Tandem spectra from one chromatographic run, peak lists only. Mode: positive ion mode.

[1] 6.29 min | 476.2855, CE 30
447.3005 = 30 | 123.0802 = 33 | 102.1283 = 41 | 88.1118 = 48 | 59.0603 = 100

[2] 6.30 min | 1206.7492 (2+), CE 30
2116.3140 = 22 | 2115.3762 = 16 | 1833.1187 = 16 | 1832.1233 = 14 | 1549.9565 = 15 | 1548.9302 = 17 | 1265.7635 = 14 | 1206.7523 = 100 | 1100.6956 = 13 | 1100.1908 = 25 | 1099.6903 = 14 | 999.6447 = 15 | 999.1293 = 16 | 858.0565 = 13 | 857.5493 = 13 | 851.5418 = 13 | 817.0162 = 14 | 816.5120 = 12 | 782.4818 = 18 | 768.4624 = 20 | 675.4238 = 15 | 674.9279 = 16 | 581.3831 = 23 | 568.3643 = 19 | 533.3340 = 14 | 499.3038 = 29 | 485.2846 = 24 | 391.7446 = 13 | 367.2591 = 22 | 299.2032 = 12 | 298.2008 = 75 | 285.1811 = 46 | 284.1867 = 14 | 216.1228 = 76 | 202.1079 = 31 | 166.1589 = 50

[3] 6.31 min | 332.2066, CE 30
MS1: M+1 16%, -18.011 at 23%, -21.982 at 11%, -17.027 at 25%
184.9081 = 73 | 169.0867 = 91 | 162.8192 = 70 | 88.1121 = 100 | 58.9639 = 68

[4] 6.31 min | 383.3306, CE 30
383.3260 = 100 | 365.3227 = 45 | 325.7512 = 18 | 197.1337 = 18 | 137.0567 = 17 | 109.1011 = 26 | 95.0849 = 24 | 88.1120 = 30 | 85.1014 = 23 | 81.0697 = 22 | 75.0971 = 18 | 71.0854 = 28

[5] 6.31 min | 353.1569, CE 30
353.1571 = 100 | 209.0782 = 49 | 123.0801 = 66 | 68.6840 = 40 | 66.7745 = 44 | 56.7495 = 37

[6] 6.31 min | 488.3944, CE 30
345.5443 = 27 | 229.8002 = 27 | 137.3030 = 27 | 100.6216 = 28 | 97.5706 = 26 | 88.1123 = 100 | 84.2006 = 29 | 79.6827 = 28 | 59.0601 = 42

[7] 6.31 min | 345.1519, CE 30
155.3849 = 62 | 122.3266 = 68 | 88.1121 = 100 | 70.7659 = 73 | 59.6213 = 65

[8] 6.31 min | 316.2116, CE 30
316.2141 = 100 | 158.1494 = 50 | 111.0440 = 74 | 102.0909 = 76 | 69.9772 = 49

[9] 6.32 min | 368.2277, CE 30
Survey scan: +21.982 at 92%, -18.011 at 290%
209.0819 = 100 | 192.2309 = 71 | 162.4262 = 70 | 84.1729 = 77

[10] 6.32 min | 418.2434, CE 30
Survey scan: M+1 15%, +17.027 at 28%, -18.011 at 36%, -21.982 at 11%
292.3640 = 64 | 231.0746 = 67 | 113.0598 = 77 | 88.1123 = 100 | 74.0961 = 69 | 71.0855 = 62

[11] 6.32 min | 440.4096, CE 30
440.4108 = 76 | 187.6502 = 79 | 102.0917 = 100 | 60.6992 = 79 | 55.0659 = 78 | 51.2013 = 80

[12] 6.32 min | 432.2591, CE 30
291.8139 = 21 | 119.0861 = 29 | 88.1120 = 100 | 50.0713 = 21

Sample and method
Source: Caenorhabditis elegans
Acquired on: Thermo Orbitrap ID-X Tribrid
Method: positive mode lipidomics, C18
Material: whole worms (day 1 adults)
Time: day 1 adult
Medium: NGM plates with OP50, 51 mM NaCl
Genotype: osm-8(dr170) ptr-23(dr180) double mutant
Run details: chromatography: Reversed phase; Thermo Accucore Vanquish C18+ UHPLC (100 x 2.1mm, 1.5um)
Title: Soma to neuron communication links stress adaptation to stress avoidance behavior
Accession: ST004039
